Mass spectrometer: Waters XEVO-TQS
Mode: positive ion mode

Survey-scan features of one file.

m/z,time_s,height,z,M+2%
361.853,785,6.4e7,-,-
362.420,785,5.4e7,-,-
361.979,785,5.1e7,-,-
458.638,787,1.3e8,2,-
458.701,787,1.3e8,2,-
457.819,787,1.3e8,-,-
457.882,787,1.3e8,-,-
486.173,787,1.3e8,2,-
486.236,787,1.3e8,2,-
486.299,787,1.3e8,2,-
486.362,787,1.3e8,2,-
486.425,787,1.3e8,2,-
486.488,787,1.3e8,2,-
486.614,787,1.3e8,2,-
458.764,787,1.3e8,2,-
333.685,787,1.3e8,2,-
457.756,787,1.3e8,-,-
333.748,787,1.1e8,2,-
459.520,787,9.7e7,-,-
459.457,787,9.5e7,-,-
333.811,787,8.8e7,-,-
333.874,787,7.6e7,-,-
487.559,787,7.3e7,1,-
487.496,787,7.2e7,1,-
333.937,787,6.7e7,-,-
334.063,787,6.5e7,-,-
334.441,787,6.4e7,-,-
359.584,787,6.2e7,-,-
486.110,789,1.3e8,-,-
485.984,789,1.3e8,-,-
486.551,789,1.3e8,2,-
485.921,789,1.3e8,-,-
485.858,789,1.3e8,-,-
485.795,789,1.1e8,-,-
485.732,789,7.6e7,-,-
487.433,789,7.4e7,1,-
334.378,789,6.6e7,-,-
334.000,789,6.1e7,-,-
334.504,789,5.9e7,-,-
334.567,789,4.9e7,-,-
486.047,791,1.3e8,-,-
305.013,793,5.9e7,-,-
303.690,797,1.3e8,-,-
304.635,797,1.0e8,2,-
303.627,797,8.5e7,-,-
305.391,797,5.8e7,-,-
304.824,797,5.7e7,-,-
305.517,797,4.4e7,2,-
304.698,799,6.9e7,-,-
304.761,799,6.1e7,-,-
305.328,799,5.9e7,-,-
304.950,799,5.2e7,-,-
304.509,801,1.3e8,-,-
305.454,801,5.4e7,-,-
304.887,801,5.0e7,-,-
303.753,803,1.3e8,-,-
304.572,803,1.3e8,2,-
305.202,803,5.6e7,-,-
305.265,803,5.5e7,-,-
305.580,811,3.4e7,-,-
